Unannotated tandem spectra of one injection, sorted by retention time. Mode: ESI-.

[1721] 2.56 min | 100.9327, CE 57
# m/z (Th),height
55.247,0.09
100.933,1.00

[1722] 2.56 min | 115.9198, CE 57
# m/z (Th),height
99.925,0.71
104.941,0.02
115.920,1.00

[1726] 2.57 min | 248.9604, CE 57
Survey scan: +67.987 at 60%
# m/z (Th),height
68.078,0.10
112.985,1.00
205.065,0.19
207.200,0.12

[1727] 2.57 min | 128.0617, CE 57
# m/z (Th),height
61.297,0.58
73.496,0.52
74.353,0.51
82.029,1.00
88.690,0.56
94.461,0.55
97.061,0.61

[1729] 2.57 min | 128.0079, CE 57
# m/z (Th),height
82.029,1.00
84.045,0.26
128.005,0.61

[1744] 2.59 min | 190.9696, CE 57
# m/z (Th),height
57.034,0.05
67.018,0.02
85.029,0.23
87.008,0.41
111.008,1.00
111.032,0.02
129.019,0.06
130.998,0.01
173.008,0.03

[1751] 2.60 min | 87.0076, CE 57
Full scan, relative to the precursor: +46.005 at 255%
# m/z (Th),height
51.780,0.58
52.548,0.64
87.008,1.00

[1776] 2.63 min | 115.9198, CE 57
# m/z (Th),height
68.776,0.05
78.213,0.05
99.925,0.82
113.611,0.05
115.920,1.00

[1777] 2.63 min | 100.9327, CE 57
# m/z (Th),height
57.933,0.26
100.932,1.00

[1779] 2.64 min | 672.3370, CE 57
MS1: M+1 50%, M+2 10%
# m/z (Th),height
60.053,0.12
102.113,0.16
154.833,0.14
203.103,0.16
234.784,0.13
440.311,0.17
557.055,0.14
672.339,1.00

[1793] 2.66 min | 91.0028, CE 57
# m/z (Th),height
62.909,0.96
77.402,1.00
84.120,0.90

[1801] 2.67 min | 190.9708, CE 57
# m/z (Th),height
57.034,0.05
67.018,0.01
85.029,0.24
87.008,0.37
110.986,0.02
111.008,1.00
111.034,0.01
129.019,0.08
130.999,0.01
173.008,0.04

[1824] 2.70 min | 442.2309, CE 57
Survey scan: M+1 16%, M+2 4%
# m/z (Th),height
70.048,0.09
73.082,0.09
83.939,0.09
113.071,0.15
127.050,0.10
177.136,0.10
180.113,0.22
198.124,0.10
238.137,0.13
413.490,0.12
442.230,1.00

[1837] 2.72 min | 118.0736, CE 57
# m/z (Th),height
72.008,0.57
74.024,1.00
84.008,0.03
97.921,0.03

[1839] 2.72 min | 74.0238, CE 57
# m/z (Th),height
74.024,1.00

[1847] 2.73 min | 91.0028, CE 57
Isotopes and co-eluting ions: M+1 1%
# m/z (Th),height
54.928,1.00
58.965,0.94

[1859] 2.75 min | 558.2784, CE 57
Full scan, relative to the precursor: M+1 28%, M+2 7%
# m/z (Th),height
57.690,0.20
62.238,0.20
184.019,0.22
514.248,0.28
558.281,1.00

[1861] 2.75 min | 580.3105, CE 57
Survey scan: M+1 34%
# m/z (Th),height
95.978,0.17
180.796,0.17
186.221,0.14
533.703,0.15
580.309,1.00

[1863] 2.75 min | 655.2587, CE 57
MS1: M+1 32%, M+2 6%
# m/z (Th),height
104.939,0.21
128.034,0.29
165.007,0.20
317.258,0.23
655.262,1.00

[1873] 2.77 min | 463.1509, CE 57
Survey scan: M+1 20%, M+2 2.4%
# m/z (Th),height
70.059,0.17
71.013,0.23
109.846,0.21
115.002,0.20
128.034,0.24
132.030,0.30
187.901,0.18
228.215,0.19
292.776,0.20
296.928,0.21
347.137,0.25
348.121,0.43
463.152,1.00

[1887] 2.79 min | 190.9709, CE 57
# m/z (Th),height
57.034,0.04
67.018,0.01
85.029,0.25
87.008,0.42
111.008,1.00
111.033,0.02
129.019,0.07
173.008,0.03

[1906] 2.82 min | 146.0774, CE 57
# m/z (Th),height
68.002,0.01
85.029,0.02
102.055,1.00
128.034,0.40

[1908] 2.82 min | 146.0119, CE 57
# m/z (Th),height
85.029,0.01
102.055,1.00
102.077,0.02
128.034,0.41

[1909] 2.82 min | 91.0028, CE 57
# m/z (Th),height
52.464,1.00
54.148,0.83
57.790,0.96
84.367,0.85

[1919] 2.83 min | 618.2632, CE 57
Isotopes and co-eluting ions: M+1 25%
# m/z (Th),height
130.651,0.70
234.675,0.95
618.264,1.00

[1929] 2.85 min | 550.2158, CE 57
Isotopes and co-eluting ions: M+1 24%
# m/z (Th),height
99.956,0.61
108.253,0.64
132.705,0.70
183.348,0.69
208.774,0.75
210.296,0.96
550.212,1.00

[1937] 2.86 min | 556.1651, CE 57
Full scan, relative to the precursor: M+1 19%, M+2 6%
# m/z (Th),height
78.958,0.86
123.153,0.33
214.048,1.00
346.123,0.39

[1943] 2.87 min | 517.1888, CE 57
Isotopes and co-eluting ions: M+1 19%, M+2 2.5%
# m/z (Th),height
63.901,0.19
131.045,0.30
172.148,0.25
175.072,1.00
295.758,0.23

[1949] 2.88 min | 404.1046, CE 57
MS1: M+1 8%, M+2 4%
# m/z (Th),height
61.206,0.04
61.987,1.00
93.424,0.05
103.199,0.06
107.187,0.05
128.352,0.06
214.400,0.05
321.837,0.05

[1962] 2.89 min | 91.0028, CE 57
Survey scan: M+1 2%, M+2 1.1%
# m/z (Th),height
51.293,0.97
62.713,0.91
67.481,0.95
85.870,1.00
87.742,0.92

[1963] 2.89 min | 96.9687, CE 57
# m/z (Th),height
78.958,1.00
96.969,0.12

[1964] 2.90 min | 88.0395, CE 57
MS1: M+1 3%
# m/z (Th),height
55.753,0.04
88.039,1.00

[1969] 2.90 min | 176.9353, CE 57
# m/z (Th),height
78.958,1.00
158.925,0.16
176.935,0.15

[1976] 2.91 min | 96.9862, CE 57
# m/z (Th),height
78.958,1.00

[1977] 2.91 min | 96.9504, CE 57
# m/z (Th),height
78.958,1.00

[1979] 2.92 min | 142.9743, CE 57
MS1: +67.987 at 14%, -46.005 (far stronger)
# m/z (Th),height
61.097,0.94
99.699,1.00

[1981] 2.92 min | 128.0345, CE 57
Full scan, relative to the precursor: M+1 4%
# m/z (Th),height
128.034,1.00

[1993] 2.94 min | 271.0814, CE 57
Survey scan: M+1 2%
# m/z (Th),height
58.439,0.01
78.958,0.89
96.969,1.00
215.250,0.01

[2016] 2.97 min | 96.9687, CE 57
# m/z (Th),height
78.958,1.00
96.969,0.12

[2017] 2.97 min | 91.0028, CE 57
# m/z (Th),height
54.492,0.86
69.475,1.00
74.020,0.92

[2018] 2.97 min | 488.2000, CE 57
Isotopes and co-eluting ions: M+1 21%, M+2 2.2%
# m/z (Th),height
80.899,0.10
165.975,0.09
224.900,0.11
470.185,0.16
488.198,1.00

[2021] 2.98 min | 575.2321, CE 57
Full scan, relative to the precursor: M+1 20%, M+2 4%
# m/z (Th),height
264.293,0.57
294.771,0.50
387.353,0.49
575.231,1.00

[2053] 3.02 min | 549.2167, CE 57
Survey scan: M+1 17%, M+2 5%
# m/z (Th),height
153.065,0.63
225.866,0.53
286.198,0.59
301.087,0.58
549.215,1.00

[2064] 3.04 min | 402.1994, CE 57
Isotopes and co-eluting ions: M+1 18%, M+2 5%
# m/z (Th),height
87.467,0.40
128.034,0.83
132.346,0.49
199.582,0.45
402.199,1.00

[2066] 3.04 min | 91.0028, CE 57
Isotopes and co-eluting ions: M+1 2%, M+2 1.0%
# m/z (Th),height
62.992,1.00

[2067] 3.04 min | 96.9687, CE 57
# m/z (Th),height
78.958,1.00
96.969,0.10

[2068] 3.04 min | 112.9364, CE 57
# m/z (Th),height
63.962,0.02
68.995,0.47
79.956,0.42
83.942,0.01
103.010,0.01
112.936,1.00

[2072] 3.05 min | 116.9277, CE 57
# m/z (Th),height
73.029,0.12
99.925,0.72
116.928,1.00

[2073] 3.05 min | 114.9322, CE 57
# m/z (Th),height
79.956,0.19
81.952,0.18
81.961,0.04
114.932,1.00

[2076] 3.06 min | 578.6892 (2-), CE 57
# m/z (Th),height
96.878,0.50
105.157,0.78
117.884,0.61
123.373,0.59
165.771,0.55
180.294,0.63
206.745,0.70
217.592,0.62
302.569,1.00
570.135,0.60
964.004,0.55

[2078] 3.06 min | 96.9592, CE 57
# m/z (Th),height
78.958,0.19
79.956,0.21
96.959,1.00

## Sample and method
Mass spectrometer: Thermo Q Exactive HF hybrid Orbitrap
Study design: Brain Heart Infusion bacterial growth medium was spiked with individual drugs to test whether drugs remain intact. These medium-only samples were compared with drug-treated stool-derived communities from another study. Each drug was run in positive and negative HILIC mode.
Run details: run type: medium control; medium: Brain Heart Infusion; material: bacterial growth medium; dose: 20 µM; treatment: Alosetronmonohydrochloride
Data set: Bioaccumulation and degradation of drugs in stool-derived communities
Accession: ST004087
